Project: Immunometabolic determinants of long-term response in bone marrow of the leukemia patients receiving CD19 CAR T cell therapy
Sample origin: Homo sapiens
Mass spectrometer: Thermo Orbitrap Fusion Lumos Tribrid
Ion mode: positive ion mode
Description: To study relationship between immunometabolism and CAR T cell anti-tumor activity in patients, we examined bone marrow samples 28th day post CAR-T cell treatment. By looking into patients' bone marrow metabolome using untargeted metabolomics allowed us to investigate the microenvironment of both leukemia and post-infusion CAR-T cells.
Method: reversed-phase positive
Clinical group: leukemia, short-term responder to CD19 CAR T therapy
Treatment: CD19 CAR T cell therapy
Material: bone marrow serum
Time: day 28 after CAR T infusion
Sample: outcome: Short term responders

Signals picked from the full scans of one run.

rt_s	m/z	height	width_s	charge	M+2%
663	339.1416	1.8e6	5	-	-
663	295.1156	1.8e6	6	-	-
663	411.1993	1.7e6	7	-	-
663	455.2254	1.6e6	7	-	-
663	483.2563	1.6e6	6	-	-
663	708.5112	1.5e6	18	-	-
663	437.2147	1.5e6	8	-	-
663	395.1676	1.4e6	4	-	-
663	409.2195	1.4e6	7	-	-
663	140.9911	1.4e6	91	-	-
663	441.2097	1.3e6	9	-	-
663	439.1942	1.2e6	8	-	-
663	453.2096	1.2e6	6	-	-
663	685.4359	1.1e6	7	-	-
663	393.1886	1.1e6	7	-	-
663	423.1991	1.1e6	10	-	-
663	497.2359	1.1e6	7	-	-
663	455.3736	1.1e6	3	-	-
663	453.2464	1.1e6	8	-	-
663	383.1677	1.0e6	8	-	-
663	369.1888	1.0e6	11	-	-
663	407.2046	1.0e6	7	-	-
663	379.1730	1.0e6	19	-	-
663	462.3062	9.8e5	20	-	-
663	381.1519	9.5e5	14	-	-
663	297.1313	9.4e5	8	-	-
663	555.3137	8.4e5	5	-	-
663	351.1417	8.3e5	6	-	-
663	525.3042	8.2e5	4	-	-
663	495.4038	8.0e5	4	-	-
663	325.1259	7.9e5	6	-	-
663	281.1365	7.4e5	4	-	-
663	307.1520	7.4e5	4	-	-
663	716.5521	7.3e5	4	-	-
663	505.3873	6.2e5	7	-	-
663	478.2647	5.9e5	7	-	-
663	167.1066	5.8e5	10	-	-
663	522.5973	1.9e6	3	-	-
663	453.3342	1.7e6	5	-	-
663	628.4997	1.5e6	6	1	-
663	279.1205	7.3e5	21	-	-
663	117.9697	7.1e5	76	-	-
663	385.1838	6.7e5	16	-	-
663	379.2095	5.7e5	8	-	-
664	584.4736	3.0e6	5	1	-
664	514.2410	2.2e6	3	1	-
664	493.3889	6.9e5	18	-	-
665	255.6455	2.0e6	4	-	-
665	214.6188	1.4e6	5	-	-
665	237.1288	1.2e6	4	-	-
665	487.3397	1.2e6	7	-	-
665	408.7157	9.4e5	3	-	-
665	552.8419	9.4e5	3	2	-
665	362.2414	7.4e5	3	-	-
665	449.3622	7.4e5	12	-	-
665	572.3786	7.4e5	6	2	-
666	480.2495	5.1e6	3	1	-
666	429.2287	4.2e6	3	1	-
666	380.2568	3.9e6	3	2	-
666	479.2513	2.8e6	3	-	-
666	174.9569	2.6e6	3	-	-
666	379.7575	2.6e6	3	-	-
666	537.8902	2.4e6	2	-	-
666	523.3829	2.3e6	3	2	-
666	456.2871	2.0e6	3	2	-
666	191.9963	1.8e6	5	-	-
666	428.2307	1.3e6	5	-	-
666	455.7877	1.3e6	3	-	-
666	396.2185	1.2e6	3	-	-
666	596.8866	1.1e6	3	-	-
666	195.9777	9.7e5	3	-	-
666	256.6433	7.2e5	4	-	-
666	178.2888	5.2e6	4	-	-
666	718.4794	4.7e6	3	1	-
666	239.2371	4.5e6	4	1	-
666	190.0009	4.2e6	5	-	-
666	683.5432	4.1e6	3	1	-
666	585.3860	3.9e6	3	2	-
666	689.5215	3.6e6	3	-	-
666	358.2443	3.3e6	3	-	-
666	597.3864	3.3e6	3	2	-
666	750.0220	3.1e6	3	2	-
666	762.5251	3.0e6	4	2	-
666	478.3291	1.9e6	3	-	-
666	584.3789	1.8e6	3	2	-
666	177.9518	1.8e6	3	-	-
666	762.0248	1.8e6	3	-	-
666	442.2715	1.7e6	3	2	-
666	596.3492	1.7e6	3	-	-
666	574.3943	1.5e6	5	-	-
666	256.1452	1.4e6	3	-	-
666	244.1376	1.4e6	3	-	-
666	257.2476	1.4e6	3	-	-
666	545.8879	1.4e6	3	-	-
666	717.4816	1.3e6	3	-	-
666	749.5179	1.3e6	4	-	-
666	587.4018	1.3e6	3	-	-
666	224.1233	1.3e6	4	-	-
666	545.2914	1.3e6	4	-	-
666	544.8813	1.2e6	5	-	-
666	441.7720	1.1e6	3	-	-
666	406.2123	1.0e6	2	-	-
666	501.3757	9.4e5	3	-	-
666	739.5309	9.0e5	3	-	-
666	216.9813	7.7e5	2	-	-
667	504.2651	2.8e6	5	1	-
667	503.2664	2.4e6	3	-	-
667	285.9089	1.8e6	6	-	-
667	457.3501	1.5e6	2	-	-
667	570.3336	1.1e6	3	-	-
667	480.4258	9.0e5	7	-	-
667	215.1178	8.7e5	3	-	-
667	158.9725	8.0e5	5	-	-
667	497.4234	7.6e5	6	-	-
667	234.1323	5.9e5	4	-	-
667	535.3972	2.7e6	3	-	-
667	453.3976	9.7e5	8	-	-
667	523.3247	8.4e5	5	-	-
667	185.9887	8.0e5	80	-	-
667	413.3245	7.4e5	5	-	-
668	546.4000	6.4e5	3	-	-
668	239.1280	6.3e5	13	-	-
668	222.1490	5.9e5	4	-	-
668	116.9619	5.1e6	19	-	-
668	496.4209	2.8e6	5	-	-
668	101.5087	2.5e6	15	-	-
668	540.4470	2.3e6	6	-	-
668	408.3685	1.7e6	6	-	-
668	501.3944	9.6e5	6	-	-
668	386.2536	8.4e5	31	-	-
668	541.3871	8.4e5	2	-	-
668	334.9120	7.8e5	16	-	-
668	399.1993	5.8e5	5	-	-
669	452.3947	2.4e6	6	-	-
669	274.1650	1.5e6	29	-	-
669	447.3466	1.3e6	8	-	-
669	354.3367	1.0e6	2	-	-
669	484.4360	1.0e6	8	-	-
669	439.3790	9.5e5	8	-	-
669	305.2689	7.6e5	13	-	-
669	200.1281	5.9e5	5	-	-
669	112.5194	1.2e6	8	-	-
669	461.3607	1.2e6	13	-	-
669	363.1817	9.7e5	3	-	-
669	376.3187	9.5e5	4	-	-
669	403.3573	7.1e5	5	-	-
669	346.1861	7.0e5	6	-	-
670	364.3420	7.1e5	5	-	-
670	451.2306	6.4e5	6	-	-
671	265.2526	4.5e6	3	1	-
671	227.6270	4.4e6	3	-	-
671	582.2073	3.2e6	2	1	28
671	414.2179	2.8e6	3	-	-
671	223.0639	2.7e6	2	-	-
671	339.2893	2.4e6	3	-	-
671	372.7516	2.3e6	5	2	-
671	100.0139	2.2e6	20	-	-
671	248.0590	2.0e6	3	-	-
671	228.6249	2.0e6	3	-	-
671	372.2519	1.6e6	6	-	-
671	413.2187	1.5e6	4	-	-
671	396.1993	1.5e6	6	-	-
671	519.1390	1.2e6	2	-	-
671	562.1482	1.1e6	3	-	-
671	436.3999	1.0e6	10	-	-
671	299.0619	8.6e5	2	-	-
671	550.8980	8.6e5	2	2	-
671	613.4447	8.0e5	5	-	-
671	195.1379	7.3e5	36	-	-
671	497.2359	6.8e5	5	-	-
671	526.4306	6.5e5	8	-	-
671	369.2978	6.4e5	4	-	-
671	367.2100	5.7e5	5	-	-
671	228.1261	3.5e6	3	-	-
671	379.2821	3.3e6	3	-	-
671	338.1575	2.6e6	5	1	-
671	253.1047	1.3e6	7	-	-
671	248.1401	1.2e6	3	-	-
671	357.3000	1.2e6	2	-	-
671	415.2139	6.1e5	7	-	-
672	537.4134	1.2e6	3	-	-
672	279.2319	7.9e5	19	-	-
672	499.2517	7.6e5	8	-	-
672	511.2510	6.4e5	6	-	-
672	758.3720	9.9e5	6	-	-
672	239.1490	6.8e5	11	-	-
672	145.9805	5.9e5	7	-	-
673	113.0167	2.5e6	51	-	-
673	131.5335	1.5e6	41	-	-
673	101.0116	1.1e6	37	-	-
673	209.0130	6.1e5	17	-	-
673	514.2411	5.0e6	3	1	-
673	178.2905	2.4e6	2	-	-
673	535.2525	1.3e6	3	-	-
673	114.0913	7.4e5	54	-	-
673	161.9696	7.2e5	26	-	-
673	482.4049	6.3e5	9	-	-
673	322.2953	6.0e5	10	-	-
673	103.9555	5.9e5	9	-	-
674	186.9811	5.3e6	78	-	-
674	122.0964	5.3e6	10	-	-
674	503.4094	2.4e6	3	1	-
674	596.3493	2.3e6	3	-	-
674	539.4306	1.8e6	4	-	-
674	595.3502	1.4e6	6	-	-
674	556.4573	1.3e6	3	-	-
674	391.3573	9.5e5	3	-	-
675	143.9590	2.9e6	29	-	-
675	226.1804	2.5e6	3	-	-
675	209.1536	1.7e6	3	-	-
675	405.3729	7.4e5	4	-	-
675	336.2019	6.2e5	6	-	-
675	813.6855	5.6e5	6	-	-
675	491.3710	3.0e6	6	1	-
675	415.3576	1.2e6	5	-	-
675	565.3717	1.2e6	3	-	-
675	173.1326	8.7e5	8	-	-
675	560.4162	8.3e5	3	-	-
675	165.0910	7.6e5	37	-	-
676	598.3647	2.4e6	3	-	-
676	433.3677	2.3e6	3	-	-
676	526.3069	2.1e6	3	-	-
676	525.3077	1.6e6	3	-	-
676	541.4469	1.3e6	2	-	-
676	558.4727	1.2e6	3	-	-
676	281.2475	1.1e6	3	-	-
676	451.3783	7.1e5	4	-	-
676	380.1679	6.3e5	4	-	-
676	372.2743	6.1e5	10	-	-
676	142.9911	1.4e6	69	-	-
676	560.3431	6.5e5	8	-	-
677	272.1495	9.4e5	53	-	-
677	178.2898	2.1e6	3	-	-
679	228.1960	2.2e6	5	-	-
679	244.1909	1.4e6	3	-	-
679	136.0215	8.6e5	31	-	-
679	234.1492	5.7e5	4	-	-
680	195.1380	7.8e5	11	-	-
680	426.3942	7.3e5	3	-	-
680	313.2363	5.7e5	5	-	-
680	537.4132	1.2e6	4	-	-
680	109.1012	9.3e5	54	-	-
680	332.1704	7.0e5	36	-	-
680	281.1748	6.9e5	10	-	-
680	151.1118	6.1e5	9	-	-
680	308.1857	5.8e5	14	-	-
681	169.0859	1.9e6	32	-	-
681	118.0651	1.7e6	31	-	-
681	290.1602	1.7e6	31	-	-
681	294.1338	1.1e6	21	-	-
681	379.1731	1.0e6	16	-	-
681	285.0945	9.9e5	22	-	-
681	153.1274	9.6e5	6	-	-
681	344.2432	9.5e5	28	-	-
681	155.1067	7.4e5	46	-	-
681	454.4257	7.3e5	5	-	-
681	114.0165	7.2e5	6	-	-
681	163.1118	6.9e5	14	-	-
681	318.2275	6.8e5	12	-	-
681	469.3889	4.2e6	3	1	-
681	459.2660	3.1e6	3	1	-
681	504.3203	1.9e6	4	-	-
681	474.2697	1.3e6	25	-	-
681	489.3556	1.2e6	5	-	-
681	492.3171	1.2e6	13	-	-
681	498.4518	1.1e6	6	-	-
681	598.3647	1.1e6	3	-	-
681	409.1836	1.0e6	15	-	-
681	421.2202	9.3e5	14	-	-
681	490.2806	9.2e5	15	-	-
681	597.3659	8.5e5	3	-	-
681	575.2558	8.2e5	27	-	-
681	514.4468	8.0e5	3	-	-
681	425.2521	7.9e5	20	-	-
681	449.3621	7.4e5	17	-	-
681	467.3729	6.6e5	3	-	-
681	400.2696	6.6e5	8	-	-
681	484.4362	6.5e5	4	-	-
681	307.1520	6.3e5	8	-	-
682	281.2476	1.9e6	2	-	-
682	475.3763	1.8e6	4	-	-
682	559.4749	1.8e6	3	-	-
682	425.2150	1.5e6	13	-	-
682	586.5042	1.4e6	4	-	-
682	392.2645	1.4e6	15	-	-
682	299.2584	1.4e6	4	-	-
682	111.0804	1.0e6	32	-	-
682	554.4780	1.0e6	9	-	-
682	467.2618	1.0e6	13	-	-
682	434.2386	9.8e5	27	-	-
682	372.2017	8.4e5	24	-	-
682	325.1259	8.3e5	12	-	-
682	416.3008	8.0e5	17	-	-
682	337.2001	7.3e5	4	-	-
682	407.2041	6.8e5	12	-	-
682	435.2774	6.7e5	7	-	-
682	200.1282	6.3e5	3	-	-
682	335.1468	6.2e5	7	-	-
682	391.3569	5.9e5	5	-	-
682	430.3160	5.8e5	6	-	-
682	121.0648	5.7e5	6	-	-
682	501.3941	5.7e5	6	-	-
682	558.4726	3.0e6	3	-	-
682	381.1885	1.9e6	15	-	-
682	462.3063	1.9e6	15	-	-
682	364.2331	1.9e6	18	-	-
682	337.1626	1.7e6	15	-	-
682	295.1156	1.7e6	13	-	-
682	439.2305	1.6e6	14	-	-
682	478.3010	1.6e6	15	-	-
682	392.2281	1.6e6	29	-	-
682	613.4442	1.5e6	8	-	-
682	411.1993	1.5e6	9	-	-
682	348.2381	1.3e6	20	-	-
682	490.3014	1.2e6	24	-	-
682	378.2487	1.2e6	11	-	-
682	460.2538	1.2e6	10	-	-
682	351.1781	1.2e6	14	-	-
682	145.9544	1.0e6	30	-	-
682	369.1889	1.0e6	11	-	-
682	557.4573	1.0e6	14	-	-
682	325.1630	1.0e6	11	-	-
682	399.1993	9.7e5	15	-	-
682	350.2174	9.6e5	31	-	-
682	297.1315	9.2e5	12	-	-
682	511.2513	9.1e5	16	-	-
682	465.2854	8.9e5	14	-	-
682	458.3114	8.3e5	21	-	-
682	497.2359	7.8e5	16	-	-
682	402.2127	7.8e5	21	-	-
682	313.1639	7.7e5	7	-	-
682	139.1118	7.4e5	66	-	-
682	451.2305	7.0e5	9	-	-
682	494.2967	6.9e5	8	-	-
682	490.2639	6.8e5	12	-	-
682	323.1845	6.6e5	19	-	-
682	403.3574	6.4e5	4	-	-
682	362.1811	6.2e5	4	-	-
683	178.2875	4.9e6	10	-	-
683	476.2856	2.8e6	16	-	-
683	353.1572	2.5e6	12	-	-
683	446.2750	2.3e6	24	-	-
683	397.1835	1.8e6	13	-	-
683	430.2437	1.5e6	16	-	-
683	339.1416	1.4e6	9	-	-
683	458.2752	1.4e6	20	-	-
683	758.3715	1.3e6	9	-	-
683	576.3385	1.3e6	4	-	-
683	405.2677	1.2e6	10	-	-
683	576.4701	1.2e6	8	-	-
683	534.3274	1.2e6	15	-	-
683	584.4898	1.2e6	3	-	-
683	328.2120	1.1e6	24	-	-
683	393.1889	1.1e6	12	-	-
683	550.3225	9.6e5	18	-	-
683	556.4576	9.5e5	6	-	-
683	502.3379	8.2e5	23	-	-
683	481.2781	7.7e5	24	-	-
683	352.2329	7.7e5	19	-	-
683	381.2257	7.4e5	4	-	-
683	562.3220	7.3e5	4	-	-
683	281.1366	7.2e5	10	-	-
683	125.0597	6.7e5	19	-	-
683	546.2908	6.2e5	3	-	-
683	536.3425	6.0e5	3	-	-
684	101.0116	6.8e5	4	-	-
684	327.1794	8.0e5	11	-	-
684	495.2204	6.2e5	5	-	-
684	509.2359	5.9e5	7	-	-
685	367.1728	1.7e6	13	-	-
685	320.2069	1.3e6	13	-	-
685	362.2539	8.8e5	15	-	-
685	465.2459	7.7e5	11	-	-
685	356.2067	7.5e5	8	-	-
685	499.2514	7.0e5	9	-	-
685	490.3375	6.5e5	25	-	-
685	279.1205	6.2e5	20	-	-
685	525.2676	6.0e5	3	-	-
685	332.2069	3.8e6	22	-	-
685	360.2382	3.1e6	26	-	-
685	463.3761	2.4e6	3	-	-
685	348.2017	1.9e6	18	-	-
685	314.1965	1.8e6	22	-	-
685	416.2645	1.8e6	29	-	-
685	432.2957	1.5e6	23	-	-
685	316.2120	1.4e6	30	-	-
685	430.2801	1.2e6	28	-	-
685	453.2097	1.2e6	10	-	-
685	497.2724	1.1e6	15	-	-
685	427.1939	1.1e6	3	-	-
685	288.1808	1.1e6	26	-	-
685	355.1732	1.1e6	10	-	-
685	405.3729	1.1e6	11	-	-
685	502.3013	1.0e6	16	-	-
685	495.2573	1.0e6	13	-	-
685	506.3322	1.0e6	12	-	-
685	533.3819	9.7e5	8	-	-
685	450.2699	9.5e5	16	-	-
685	109.0648	9.5e5	51	-	-
685	365.1571	9.3e5	11	-	-
